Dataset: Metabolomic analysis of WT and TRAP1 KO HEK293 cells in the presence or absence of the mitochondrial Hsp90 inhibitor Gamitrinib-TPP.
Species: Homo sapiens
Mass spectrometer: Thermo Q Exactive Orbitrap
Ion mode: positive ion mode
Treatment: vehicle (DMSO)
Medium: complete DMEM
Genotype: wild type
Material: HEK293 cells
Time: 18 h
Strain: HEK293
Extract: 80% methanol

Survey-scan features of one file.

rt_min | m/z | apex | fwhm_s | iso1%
14.06 | 404.025 | 3.5e5 | 15 | 10
14.08 | 613.159 | 1.2e7 | 13 | 25
14.12 | 104.071 | 6.9e5 | 322 | -
14.19 | 132.102 | 3.2e5 | 296 | -
14.36 | 327.080 | 1.1e6 | 14 | 12
14.36 | 277.103 | 4.6e5 | 13 | 11
14.38 | 305.098 | 1.2e6 | 14 | 12
14.47 | 142.948 | 5.5e5 | 26 | -
14.54 | 245.077 | 3.0e5 | 13 | 11
14.56 | 263.087 | 1.4e6 | 13 | 10
14.56 | 189.160 | 4.3e5 | 17 | 10
14.65 | 249.072 | 5.4e5 | 14 | 9
14.65 | 142.939 | 3.3e5 | 18 | -
14.67 | 183.965 | 2.8e5 | 18 | -
14.78 | 212.095 | 1.2e6 | 22 | 7
14.84 | 502.002 | 2.3e6 | 17 | 11
14.84 | 484.976 | 1.0e6 | 17 | 10
14.84 | 506.959 | 5.4e5 | 18 | 11
14.84 | 547.972 | 3.6e5 | 16 | 23
14.99 | 125.071 | 4.5e5 | 293 | -
15.08 | 483.992 | 1.0e6 | 20 | 11
15.26 | 236.998 | 2.7e5 | 21 | 8
15.30 | 116.071 | 4.2e5 | 39 | 6
15.37 | 133.097 | 1.7e6 | 29 | 7
15.52 | 142.948 | 5.8e5 | 244 | -
15.56 | 161.129 | 2.9e5 | 29 | -
15.65 | 81.045 | 4.4e5 | 204 | -
15.72 | 123.055 | 3.5e5 | 13 | -
15.87 | 523.998 | 6.7e5 | 21 | 11
16.22 | 123.055 | 3.8e5 | 33 | -
16.44 | 130.086 | 4.3e6 | 26 | 6
16.46 | 147.113 | 1.6e7 | 26 | 7
16.46 | 129.102 | 2.8e5 | 26 | 5
16.48 | 169.095 | 4.7e5 | 29 | 6
16.48 | 191.077 | 4.3e5 | 30 | 7
17.01 | 197.101 | 4.5e5 | 25 | 7
17.03 | 175.119 | 3.4e7 | 31 | 6
17.03 | 176.116 | 4.8e5 | 30 | 6
17.03 | 130.098 | 3.7e5 | 28 | 6
17.05 | 74.060 | 3.0e5 | 389 | -
17.42 | 189.135 | 2.8e5 | 24 | 7
17.44 | 366.041 | 2.8e5 | 16 | 13
17.46 | 322.077 | 2.2e6 | 16 | 12
17.48 | 344.059 | 1.7e6 | 14 | 12
17.77 | 102.128 | 3.2e5 | 594 | -
18.54 | 123.055 | 3.9e5 | 48 | -
20.24 | 124.087 | 4.1e6 | 19 | 8
20.24 | 114.073 | 7.3e5 | 25 | 4
20.24 | 84.081 | 6.3e5 | 27 | 5
20.24 | 101.096 | 4.4e5 | 25 | 6
20.24 | 223.064 | 3.3e5 | 29 | 4
20.24 | 297.082 | 3.2e5 | 29 | -
20.24 | 145.097 | 3.1e5 | 26 | 6
20.24 | 81.045 | 2.9e5 | 14 | -
20.29 | 102.055 | 9.9e5 | 26 | -
20.40 | 98.071 | 1.4e6 | 23 | -
20.40 | 83.060 | 4.4e5 | 26 | 5
20.40 | 179.093 | 2.8e5 | 21 | 10
20.58 | 124.087 | 2.3e6 | 5 | 8
20.58 | 98.071 | 1.3e6 | 5 | 4
20.58 | 85.076 | 7.0e5 | 5 | 5
20.58 | 114.073 | 5.0e5 | 5 | -
20.58 | 101.071 | 2.7e5 | 5 | -
21.06 | 124.087 | 1.9e8 | 14 | 0
21.06 | 123.079 | 1.5e7 | 11 | 8
21.06 | 114.073 | 6.6e6 | 13 | 5
21.06 | 99.079 | 5.2e6 | 14 | -
21.06 | 84.081 | 4.7e6 | 13 | -
21.06 | 101.096 | 3.0e6 | 11 | 5
21.06 | 81.045 | 2.9e6 | 14 | 5
21.06 | 223.064 | 2.1e6 | 8 | -
21.06 | 371.315 | 2.0e6 | 20 | 25
21.06 | 297.082 | 1.9e6 | 8 | -
21.06 | 158.154 | 1.8e6 | 32 | 9
21.06 | 129.127 | 1.5e6 | 14 | 10
21.06 | 102.055 | 1.3e6 | 16 | -
21.06 | 161.082 | 1.2e6 | 14 | 10
21.06 | 71.086 | 1.1e6 | 12 | -
21.06 | 98.096 | 1.0e6 | 13 | -
21.06 | 97.063 | 7.2e5 | 16 | 10
21.06 | 98.047 | 5.9e5 | 13 | -
21.06 | 73.047 | 5.0e5 | 8 | -
21.06 | 220.181 | 3.9e5 | 7 | -
21.06 | 137.095 | 3.8e5 | 14 | -
21.06 | 391.284 | 3.3e5 | 20 | 34
21.06 | 115.073 | 3.3e5 | 11 | -
21.06 | 224.063 | 3.2e5 | 6 | -
21.06 | 163.133 | 3.0e5 | 46 | -
21.06 | 176.118 | 2.8e5 | 8 | -
21.08 | 128.118 | 7.6e6 | 14 | 7
21.08 | 126.102 | 6.9e6 | 14 | -
21.08 | 130.097 | 3.1e6 | 14 | -
21.08 | 83.060 | 3.0e6 | 14 | 5
21.08 | 114.091 | 2.9e6 | 23 | 6
21.08 | 140.082 | 2.4e6 | 14 | 7
21.08 | 149.082 | 2.1e6 | 14 | 9
21.08 | 111.092 | 1.9e6 | 14 | -
21.08 | 103.087 | 1.8e6 | 14 | 4
21.08 | 163.098 | 1.8e6 | 13 | 8
21.08 | 135.079 | 1.5e6 | 13 | 7
21.08 | 178.109 | 1.5e6 | 14 | 9
21.08 | 128.082 | 1.3e6 | 14 | -
21.08 | 165.113 | 1.3e6 | 14 | 9
21.08 | 136.087 | 1.0e6 | 14 | -
21.08 | 138.103 | 1.0e6 | 13 | -
21.08 | 167.129 | 9.9e5 | 13 | -
21.08 | 89.071 | 9.2e5 | 14 | -
21.08 | 155.129 | 9.1e5 | 13 | -
21.08 | 167.093 | 8.8e5 | 14 | -
21.08 | 176.106 | 7.7e5 | 13 | 9
21.08 | 139.074 | 7.6e5 | 14 | -
21.08 | 166.109 | 6.8e5 | 13 | -
21.08 | 169.145 | 6.7e5 | 13 | 11
21.08 | 117.066 | 6.1e5 | 16 | -
21.08 | 169.108 | 5.8e5 | 13 | -
21.08 | 144.113 | 5.7e5 | 12 | -
21.08 | 127.087 | 5.7e5 | 16 | -
21.08 | 140.118 | 5.7e5 | 13 | -
21.08 | 150.103 | 5.1e5 | 13 | -
21.08 | 152.118 | 5.0e5 | 13 | -
21.08 | 154.097 | 5.0e5 | 14 | -
21.08 | 115.112 | 4.9e5 | 16 | -
21.08 | 144.077 | 4.5e5 | 14 | -
21.08 | 115.087 | 4.2e5 | 16 | -
21.08 | 75.055 | 4.1e5 | 16 | -
21.08 | 171.124 | 3.9e5 | 13 | -
21.08 | 156.113 | 3.8e5 | 13 | -
21.08 | 154.134 | 3.6e5 | 13 | -
21.08 | 73.076 | 3.3e5 | 14 | -
21.08 | 173.140 | 3.2e5 | 13 | -
21.08 | 181.108 | 3.2e5 | 13 | -
21.08 | 129.102 | 3.1e5 | 14 | -
21.08 | 183.124 | 3.1e5 | 13 | -
21.08 | 177.113 | 3.0e5 | 13 | -
21.08 | 143.082 | 2.8e5 | 16 | -
21.08 | 100.087 | 2.8e5 | 13 | -
21.08 | 132.077 | 2.7e5 | 16 | -
21.08 | 171.160 | 2.7e5 | 13 | -
21.10 | 85.076 | 9.9e6 | 13 | 4
21.10 | 87.092 | 4.9e6 | 17 | 4
21.10 | 101.071 | 2.6e6 | 14 | 5
21.10 | 99.055 | 2.2e6 | 13 | -
21.10 | 97.076 | 1.0e6 | 14 | -
21.10 | 87.055 | 1.0e6 | 14 | -
21.10 | 126.066 | 9.0e5 | 14 | -
21.10 | 142.098 | 9.0e5 | 16 | 9
21.10 | 139.098 | 7.7e5 | 14 | -
21.10 | 125.071 | 6.1e5 | 16 | -
21.10 | 100.039 | 5.8e5 | 14 | -
21.10 | 94.053 | 5.3e5 | 13 | -
21.10 | 158.092 | 4.4e5 | 14 | -
21.10 | 95.060 | 3.7e5 | 14 | -
21.10 | 165.077 | 3.1e5 | 16 | -
21.10 | 96.056 | 3.0e5 | 14 | -
21.10 | 131.081 | 3.0e5 | 16 | -
21.10 | 112.063 | 2.9e5 | 16 | -
21.10 | 109.076 | 2.9e5 | 14 | -
21.10 | 170.092 | 2.7e5 | 14 | -
21.12 | 110.071 | 1.0e6 | 14 | 6
21.12 | 138.066 | 7.7e5 | 16 | -
21.12 | 114.066 | 5.5e5 | 16 | -
21.12 | 102.091 | 5.0e5 | 16 | -
21.12 | 194.140 | 5.0e5 | 13 | -
21.12 | 127.112 | 4.9e5 | 16 | -
21.12 | 116.070 | 4.7e5 | 16 | -
21.12 | 88.076 | 3.5e5 | 17 | -
21.12 | 115.050 | 3.4e5 | 14 | -
21.12 | 190.109 | 2.9e5 | 16 | -
21.14 | 112.087 | 3.5e6 | 13 | 6
21.14 | 153.113 | 2.9e6 | 13 | -
21.14 | 124.091 | 9.5e5 | 13 | 15
21.14 | 84.056 | 9.0e5 | 14 | -
21.14 | 155.093 | 8.3e5 | 13 | -
21.14 | 156.077 | 7.8e5 | 16 | -
21.14 | 122.071 | 7.5e5 | 16 | -
21.14 | 145.097 | 7.0e5 | 14 | -
21.14 | 192.124 | 4.9e5 | 13 | -
21.14 | 113.107 | 4.8e5 | 13 | -
21.14 | 141.066 | 3.7e5 | 16 | -
21.14 | 179.129 | 3.2e5 | 13 | -
21.14 | 180.124 | 3.2e5 | 13 | -
21.14 | 111.055 | 2.8e5 | 9 | -
21.16 | 119.082 | 5.8e5 | 17 | -
21.16 | 127.106 | 4.5e5 | 13 | -
21.16 | 86.084 | 2.8e5 | 14 | -
21.18 | 129.066 | 4.1e5 | 16 | -
21.18 | 128.071 | 3.6e5 | 17 | -
21.18 | 143.107 | 3.2e5 | 17 | -
21.20 | 151.098 | 2.2e6 | 16 | -
21.20 | 388.342 | 6.8e5 | 51 | 25
21.20 | 125.082 | 5.8e5 | 14 | -
21.20 | 84.044 | 4.9e5 | 18 | -
21.20 | 152.082 | 4.5e5 | 14 | -
21.20 | 86.060 | 4.2e5 | 18 | -
21.20 | 129.091 | 3.1e5 | 16 | -
21.22 | 179.093 | 2.6e6 | 14 | -
21.22 | 74.060 | 2.0e6 | 16 | 4
21.22 | 137.082 | 2.0e6 | 14 | -
21.22 | 113.071 | 1.7e6 | 14 | -
21.22 | 111.079 | 7.4e5 | 14 | -
